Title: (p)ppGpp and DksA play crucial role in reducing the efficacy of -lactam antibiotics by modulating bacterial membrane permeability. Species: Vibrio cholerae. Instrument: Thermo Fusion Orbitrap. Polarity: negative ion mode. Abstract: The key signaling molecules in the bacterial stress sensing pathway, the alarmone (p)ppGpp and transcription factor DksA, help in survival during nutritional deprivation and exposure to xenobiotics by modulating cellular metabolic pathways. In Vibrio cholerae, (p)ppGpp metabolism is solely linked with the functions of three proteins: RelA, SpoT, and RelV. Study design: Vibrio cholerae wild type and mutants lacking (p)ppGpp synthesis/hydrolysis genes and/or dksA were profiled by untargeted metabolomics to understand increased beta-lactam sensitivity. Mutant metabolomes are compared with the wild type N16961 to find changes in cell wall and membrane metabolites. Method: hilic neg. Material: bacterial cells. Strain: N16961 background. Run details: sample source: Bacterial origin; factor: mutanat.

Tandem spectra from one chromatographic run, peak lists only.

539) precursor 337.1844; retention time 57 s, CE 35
peaks = [(62.983, 16), (69.036, 17), (79.957, 90), (96.960, 800), (122.975, 56), (183.012, 71), (209.027, 29), (226.856, 19), (227.887, 20), (237.059, 31), (263.132, 19), (289.194, 17), (324.275, 18), (327.869, 19), (337.184, 999)]

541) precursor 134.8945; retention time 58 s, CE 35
peaks = [(66.031, 225), (99.925, 595), (107.050, 474), (111.140, 265), (134.894, 999)]

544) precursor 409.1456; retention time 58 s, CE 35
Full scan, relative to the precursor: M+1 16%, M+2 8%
peaks = [(59.013, 47), (60.028, 28), (80.952, 29), (175.790, 34), (183.012, 156), (184.020, 63), (311.168, 999), (312.172, 35), (325.184, 328)]

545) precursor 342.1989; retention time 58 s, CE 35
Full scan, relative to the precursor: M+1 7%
peaks = [(74.922, 49), (126.842, 55), (149.985, 69), (150.004, 77), (156.949, 55), (185.008, 340), (185.016, 102), (186.011, 148), (305.680, 46), (342.198, 999)]

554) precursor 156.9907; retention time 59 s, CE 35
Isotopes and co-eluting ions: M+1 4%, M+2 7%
peaks = [(59.014, 999)]

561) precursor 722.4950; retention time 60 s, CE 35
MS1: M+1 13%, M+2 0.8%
peaks = [(78.959, 88), (152.995, 178), (153.999, 34), (155.000, 39), (171.006, 41), (253.217, 856), (254.220, 999), (255.222, 296), (255.233, 368), (256.237, 484), (257.239, 203), (258.241, 48), (392.228, 21), (393.231, 24), (485.277, 23), (722.496, 794)]

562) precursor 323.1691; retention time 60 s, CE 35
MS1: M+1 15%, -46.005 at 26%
peaks = [(149.989, 25), (149.996, 22), (150.005, 21), (223.206, 34), (261.258, 48), (279.269, 999), (297.350, 21), (323.169, 262)]

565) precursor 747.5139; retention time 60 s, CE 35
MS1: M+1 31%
peaks = [(78.959, 89), (152.995, 203), (171.006, 51), (253.217, 999), (254.220, 497), (255.221, 54), (255.234, 288), (281.248, 867), (282.252, 233), (283.264, 139), (747.513, 745)]

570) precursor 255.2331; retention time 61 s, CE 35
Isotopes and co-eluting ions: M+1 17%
peaks = [(59.014, 6), (255.233, 999)]

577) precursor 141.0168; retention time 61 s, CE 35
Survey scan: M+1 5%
peaks = [(59.014, 999)]

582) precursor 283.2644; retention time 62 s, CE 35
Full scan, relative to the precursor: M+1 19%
peaks = [(283.264, 999)]

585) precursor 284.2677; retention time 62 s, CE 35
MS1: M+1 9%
peaks = [(283.264, 166), (284.267, 999)]

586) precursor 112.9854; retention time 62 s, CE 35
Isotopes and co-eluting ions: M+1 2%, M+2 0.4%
peaks = [(68.995, 999)]

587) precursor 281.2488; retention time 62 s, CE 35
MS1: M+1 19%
peaks = [(281.248, 999)]

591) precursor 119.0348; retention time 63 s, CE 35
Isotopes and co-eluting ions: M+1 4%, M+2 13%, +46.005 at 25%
peaks = [(59.014, 999)]

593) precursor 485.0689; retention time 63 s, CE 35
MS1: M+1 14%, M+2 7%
peaks = [(96.992, 176), (152.984, 106), (227.201, 353), (228.205, 360), (230.978, 524), (239.003, 98), (240.999, 365), (248.988, 388), (255.233, 527), (256.236, 595), (259.009, 90), (268.994, 82), (289.000, 216), (307.010, 205), (309.006, 335), (327.016, 229), (367.028, 383), (387.034, 999)]

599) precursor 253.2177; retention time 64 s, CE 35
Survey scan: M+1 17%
peaks = [(253.217, 999)]

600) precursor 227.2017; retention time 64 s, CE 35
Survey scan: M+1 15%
peaks = [(227.201, 999)]

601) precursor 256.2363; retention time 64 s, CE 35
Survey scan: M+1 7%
peaks = [(255.233, 107), (256.236, 999)]

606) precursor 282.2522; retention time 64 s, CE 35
peaks = [(173.542, 12), (282.252, 999)]

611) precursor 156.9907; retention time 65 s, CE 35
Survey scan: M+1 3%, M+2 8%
peaks = [(59.014, 999)]

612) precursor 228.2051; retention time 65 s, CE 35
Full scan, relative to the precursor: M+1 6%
peaks = [(227.201, 137), (228.205, 999)]

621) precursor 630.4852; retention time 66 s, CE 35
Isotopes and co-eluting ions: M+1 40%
peaks = [(255.233, 279), (374.244, 999), (375.248, 62)]

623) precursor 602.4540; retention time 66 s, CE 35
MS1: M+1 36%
peaks = [(227.201, 280), (374.244, 999), (375.248, 56)]

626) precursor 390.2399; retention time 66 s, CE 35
peaks = [(59.014, 999), (60.017, 77), (175.014, 23), (372.229, 20), (390.239, 242)]

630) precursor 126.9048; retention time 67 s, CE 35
peaks = [(57.914, 32), (59.014, 400), (63.962, 76), (68.995, 62), (79.957, 438), (80.965, 210), (126.905, 999)]

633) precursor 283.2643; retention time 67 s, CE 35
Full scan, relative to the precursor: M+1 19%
peaks = [(199.170, 7), (283.264, 999)]

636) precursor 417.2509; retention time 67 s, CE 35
peaks = [(59.014, 999), (374.244, 499), (375.248, 44)]

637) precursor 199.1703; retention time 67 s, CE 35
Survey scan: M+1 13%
peaks = [(79.957, 6), (199.170, 999)]

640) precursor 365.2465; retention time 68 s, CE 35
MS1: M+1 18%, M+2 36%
peaks = [(53.908, 437), (59.013, 999), (65.926, 553), (92.963, 514), (107.932, 505), (111.866, 407), (115.989, 474), (184.906, 472), (227.200, 633), (279.175, 511), (281.248, 816), (283.263, 773)]

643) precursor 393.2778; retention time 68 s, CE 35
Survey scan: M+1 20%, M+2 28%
peaks = [(52.040, 233), (59.013, 999), (61.988, 399), (65.910, 223), (142.001, 222), (223.094, 242), (227.201, 919), (255.232, 255), (257.154, 455), (269.717, 226), (277.829, 230), (337.129, 250)]

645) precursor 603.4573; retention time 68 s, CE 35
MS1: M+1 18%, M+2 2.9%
peaks = [(133.065, 63), (177.055, 107), (227.201, 342), (228.205, 168), (374.244, 746), (375.248, 999), (376.250, 37)]

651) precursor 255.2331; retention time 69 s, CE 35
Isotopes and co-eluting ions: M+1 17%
peaks = [(59.014, 34), (255.233, 999)]

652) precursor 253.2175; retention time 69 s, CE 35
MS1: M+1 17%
peaks = [(209.154, 14), (253.217, 999)]

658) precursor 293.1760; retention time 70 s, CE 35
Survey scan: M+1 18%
peaks = [(59.013, 23), (61.988, 21), (71.013, 48), (96.960, 21), (136.089, 50), (177.092, 45), (192.115, 111), (193.159, 77), (205.123, 72), (220.147, 490), (221.154, 999), (222.158, 28), (233.103, 50), (236.105, 558), (249.186, 30), (293.176, 67)]

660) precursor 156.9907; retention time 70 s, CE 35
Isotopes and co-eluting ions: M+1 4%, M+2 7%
peaks = [(59.014, 999)]

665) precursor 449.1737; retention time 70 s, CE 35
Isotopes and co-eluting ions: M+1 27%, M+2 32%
peaks = [(59.013, 244), (61.988, 999), (78.959, 202), (121.021, 145), (149.990, 134), (150.011, 218), (152.995, 171), (366.967, 120)]

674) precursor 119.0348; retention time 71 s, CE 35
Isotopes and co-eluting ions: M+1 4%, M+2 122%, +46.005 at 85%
peaks = [(59.014, 999)]

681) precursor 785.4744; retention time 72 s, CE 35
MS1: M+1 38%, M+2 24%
peaks = [(61.988, 110), (67.955, 81), (152.995, 132), (162.939, 106), (253.217, 999), (281.248, 137), (431.911, 87), (548.478, 82), (615.438, 94), (617.224, 94)]

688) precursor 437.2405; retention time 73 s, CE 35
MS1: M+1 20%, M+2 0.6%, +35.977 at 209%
peaks = [(61.988, 999)]

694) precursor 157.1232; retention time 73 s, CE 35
peaks = [(59.014, 999)]

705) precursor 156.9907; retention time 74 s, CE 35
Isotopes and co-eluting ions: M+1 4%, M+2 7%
peaks = [(59.014, 999)]

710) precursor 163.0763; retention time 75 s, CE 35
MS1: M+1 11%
peaks = [(61.988, 999), (119.086, 42), (163.076, 22)]

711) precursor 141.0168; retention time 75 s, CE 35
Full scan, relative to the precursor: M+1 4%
peaks = [(59.014, 999)]

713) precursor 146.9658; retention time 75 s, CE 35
peaks = [(61.988, 999)]

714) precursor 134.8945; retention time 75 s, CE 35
peaks = [(55.936, 53), (99.925, 450), (105.089, 48), (105.875, 54), (107.050, 93), (134.894, 999)]

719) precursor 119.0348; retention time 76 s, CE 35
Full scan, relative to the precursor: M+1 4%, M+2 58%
peaks = [(59.014, 999)]

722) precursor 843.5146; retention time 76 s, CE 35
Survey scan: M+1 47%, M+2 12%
peaks = [(78.959, 220), (96.969, 30), (110.127, 25), (113.907, 22), (130.863, 23), (152.995, 409), (153.067, 66), (197.056, 59), (253.217, 393), (255.232, 999), (281.248, 84), (389.209, 72), (391.225, 260), (409.236, 81), (448.221, 23), (645.449, 598), (646.451, 28), (843.514, 32)]

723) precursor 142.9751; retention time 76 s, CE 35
peaks = [(59.014, 999)]

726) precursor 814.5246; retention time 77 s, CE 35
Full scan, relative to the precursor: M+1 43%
peaks = [(56.077, 70), (140.011, 83), (152.995, 103), (155.978, 71), (253.217, 999), (254.220, 186), (281.248, 675), (282.251, 98), (446.223, 71), (477.324, 73), (574.867, 77), (617.216, 82), (617.423, 78), (714.509, 227), (716.519, 242), (799.889, 88), (814.522, 147)]

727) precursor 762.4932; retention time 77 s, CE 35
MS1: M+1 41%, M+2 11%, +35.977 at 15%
peaks = [(64.980, 41), (78.959, 52), (140.011, 36), (149.053, 40), (152.995, 102), (227.201, 407), (253.217, 999), (254.220, 106), (255.233, 732), (256.237, 49), (290.845, 37), (391.225, 43), (686.477, 52), (688.492, 261), (689.499, 48), (762.491, 203)]

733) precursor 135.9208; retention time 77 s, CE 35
peaks = [(61.988, 999), (77.977, 505), (84.970, 450), (105.037, 551), (128.095, 518)]

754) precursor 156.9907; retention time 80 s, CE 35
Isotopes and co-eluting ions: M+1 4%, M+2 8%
peaks = [(59.014, 999)]

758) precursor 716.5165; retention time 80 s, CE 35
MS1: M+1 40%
peaks = [(78.959, 53), (140.011, 67), (196.038, 42), (253.217, 999), (254.220, 589), (255.221, 93), (255.235, 302), (281.248, 839), (282.252, 270), (283.253, 45), (283.264, 87), (480.304, 23), (716.518, 319)]

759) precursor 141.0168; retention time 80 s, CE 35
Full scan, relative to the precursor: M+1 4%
peaks = [(59.014, 999), (78.918, 38)]

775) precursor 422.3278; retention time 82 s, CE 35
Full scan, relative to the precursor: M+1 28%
peaks = [(59.014, 999), (225.185, 25)]

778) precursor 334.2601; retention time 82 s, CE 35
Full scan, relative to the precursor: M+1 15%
peaks = [(91.098, 855), (147.045, 921), (184.189, 815), (196.006, 994), (199.249, 890), (235.932, 758), (237.783, 793), (246.220, 999)]

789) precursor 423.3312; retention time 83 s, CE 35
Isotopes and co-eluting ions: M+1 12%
peaks = [(59.014, 999), (60.017, 64), (78.958, 44), (140.011, 24), (196.038, 39), (226.189, 21), (227.201, 680)]

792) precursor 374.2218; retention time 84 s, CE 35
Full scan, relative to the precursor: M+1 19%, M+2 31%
peaks = [(59.013, 509), (68.089, 76), (77.009, 77), (79.071, 77), (83.987, 85), (149.028, 157), (232.108, 378), (274.120, 85), (289.179, 96), (290.187, 95), (301.720, 89), (370.394, 85), (374.221, 999)]

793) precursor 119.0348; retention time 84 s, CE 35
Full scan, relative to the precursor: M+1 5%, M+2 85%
peaks = [(59.014, 999)]

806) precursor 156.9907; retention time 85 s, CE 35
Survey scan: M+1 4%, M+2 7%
peaks = [(59.014, 999)]

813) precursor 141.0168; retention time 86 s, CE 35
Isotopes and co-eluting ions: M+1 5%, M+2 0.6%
peaks = [(59.014, 999), (78.919, 36)]

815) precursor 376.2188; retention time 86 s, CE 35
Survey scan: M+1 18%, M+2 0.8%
peaks = [(78.919, 999), (110.062, 165), (122.114, 150), (133.067, 144), (142.953, 138), (149.027, 156), (272.849, 158), (376.218, 696)]

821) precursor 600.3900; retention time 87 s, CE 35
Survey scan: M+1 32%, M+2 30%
peaks = [(158.926, 16), (225.185, 25), (227.202, 32), (230.200, 19), (253.217, 25), (255.232, 22), (346.056, 16), (411.153, 16), (433.298, 14), (564.413, 36), (600.389, 999)]

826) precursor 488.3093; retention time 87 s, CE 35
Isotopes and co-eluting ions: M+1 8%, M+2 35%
peaks = [(56.946, 34), (66.913, 30), (84.074, 28), (92.927, 50), (108.901, 70), (149.027, 173), (488.308, 999)]

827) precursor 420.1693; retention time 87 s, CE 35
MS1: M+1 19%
peaks = [(78.918, 37), (80.916, 999), (374.244, 235)]

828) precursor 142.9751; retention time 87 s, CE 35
peaks = [(59.014, 999), (80.916, 56)]

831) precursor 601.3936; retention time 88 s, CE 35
peaks = [(131.014, 54), (177.881, 61), (292.756, 69), (293.111, 51), (400.797, 55), (426.027, 55), (525.883, 63), (565.412, 79), (601.393, 999)]

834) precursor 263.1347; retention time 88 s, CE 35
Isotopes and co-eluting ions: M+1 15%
peaks = [(76.941, 562), (77.966, 572), (108.901, 999), (119.838, 579), (120.857, 624), (154.056, 661), (165.921, 569), (177.953, 601), (256.282, 561)]

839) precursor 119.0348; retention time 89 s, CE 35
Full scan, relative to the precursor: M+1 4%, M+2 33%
peaks = [(59.014, 999)]

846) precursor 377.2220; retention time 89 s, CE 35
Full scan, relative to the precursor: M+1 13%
peaks = [(53.054, 137), (77.049, 131), (78.918, 209), (80.916, 999), (110.899, 235), (118.930, 127), (124.116, 113), (136.132, 136), (214.269, 159), (235.783, 157), (236.164, 149), (363.862, 157), (377.221, 202)]

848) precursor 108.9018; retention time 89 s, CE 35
peaks = [(75.099, 902), (76.130, 825), (80.364, 874), (99.971, 990), (105.733, 980), (108.902, 999)]

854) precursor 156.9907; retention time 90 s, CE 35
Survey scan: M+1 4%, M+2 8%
peaks = [(59.014, 999)]

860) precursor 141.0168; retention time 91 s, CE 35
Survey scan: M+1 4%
peaks = [(59.014, 999), (78.918, 27)]
